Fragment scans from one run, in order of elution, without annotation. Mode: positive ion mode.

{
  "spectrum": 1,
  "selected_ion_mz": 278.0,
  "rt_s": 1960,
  "m_z": [275.7,276.2,277.9,278.1,278.3],
  "intensity": [36,53,21,100,29]
}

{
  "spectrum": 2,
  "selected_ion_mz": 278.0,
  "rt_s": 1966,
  "m_z": [275.7,278.0,278.3],
  "intensity": [49,31,100]
}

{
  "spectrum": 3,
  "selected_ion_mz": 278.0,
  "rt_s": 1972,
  "m_z": [276.1,278.3],
  "intensity": [90,100]
}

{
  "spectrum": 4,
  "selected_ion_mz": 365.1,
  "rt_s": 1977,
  "m_z": [363.1,363.3,365.2],
  "intensity": [39,5,100]
}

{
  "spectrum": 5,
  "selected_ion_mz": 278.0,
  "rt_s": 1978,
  "m_z": [276.1,277.9,278.2],
  "intensity": [48,10,100]
}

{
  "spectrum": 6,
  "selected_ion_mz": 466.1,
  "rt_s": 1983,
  "m_z": [464.2,466.1,466.2],
  "intensity": [93,100,23]
}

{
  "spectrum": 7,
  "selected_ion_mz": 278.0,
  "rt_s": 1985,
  "m_z": [277.2,277.9,278.2],
  "intensity": [100,9,32]
}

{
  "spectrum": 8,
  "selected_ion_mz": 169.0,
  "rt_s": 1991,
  "m_z": [108.5,109.4,109.8,111.3,113.3,123.3,141.1,149.0,151.1,159.1],
  "intensity": [5,100,10,10,7,28,11,6,6,9]
}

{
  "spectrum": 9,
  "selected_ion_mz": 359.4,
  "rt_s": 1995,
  "m_z": [137.3,188.9,266.0,311.3,323.3,331.3,331.7,332.3,341.2,359.3],
  "intensity": [1,1,1,1,1,13,2,1,4,100]
}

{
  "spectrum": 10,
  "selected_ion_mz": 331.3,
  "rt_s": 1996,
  "m_z": [141.2,147.1,258.4,313.4,314.2,331.3,331.7],
  "intensity": [4,11,2,2,6,100,9]
}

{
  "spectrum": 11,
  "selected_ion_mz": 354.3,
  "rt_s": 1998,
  "m_z": [295.3,313.3,331.3,331.7,335.2,354.3],
  "intensity": [8,12,100,9,6,20]
}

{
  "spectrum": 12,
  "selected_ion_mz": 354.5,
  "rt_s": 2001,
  "m_z": [123.3,295.2,313.3,331.3,331.8,332.9,335.2,354.4],
  "intensity": [5,6,23,100,10,4,11,15]
}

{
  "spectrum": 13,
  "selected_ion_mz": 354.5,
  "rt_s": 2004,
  "m_z": [295.1,313.2,331.3,331.9,332.2,335.2,354.3],
  "intensity": [4,10,100,8,5,8,20]
}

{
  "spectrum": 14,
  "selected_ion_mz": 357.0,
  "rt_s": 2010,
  "m_z": [149.2,154.6,208.9,259.3,285.1,304.1,310.2,311.9,332.8,333.3],
  "intensity": [10,15,14,62,18,10,13,23,100,5]
}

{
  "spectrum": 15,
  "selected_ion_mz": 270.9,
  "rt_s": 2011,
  "m_z": [109.3,123.1,169.2,209.2,213.1,252.0,252.6,253.1,257.1,271.1],
  "intensity": [18,12,17,20,13,40,14,25,35,100]
}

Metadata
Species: Heteropterys umbellata
Instrument: Amazon SL (Bruker Daltonics amaZon series)
Study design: Stems (bark) and leaves of Heteropterys umbellata collected in two Brazilian states were extracted and analysed by LC-MS/MS in MRM mode to quantify isolated compounds. Runs also cover method validation: linearity, recovery and blanks.
Material: leaves
Method: LC-MS/MS MRM positive mode, ion trap
Extract: 80% ethanol
Study: Quantification and validation (MRM) of analysis - compounds isolated from Heteropterys umbellata (Malpighiaceae)
Repository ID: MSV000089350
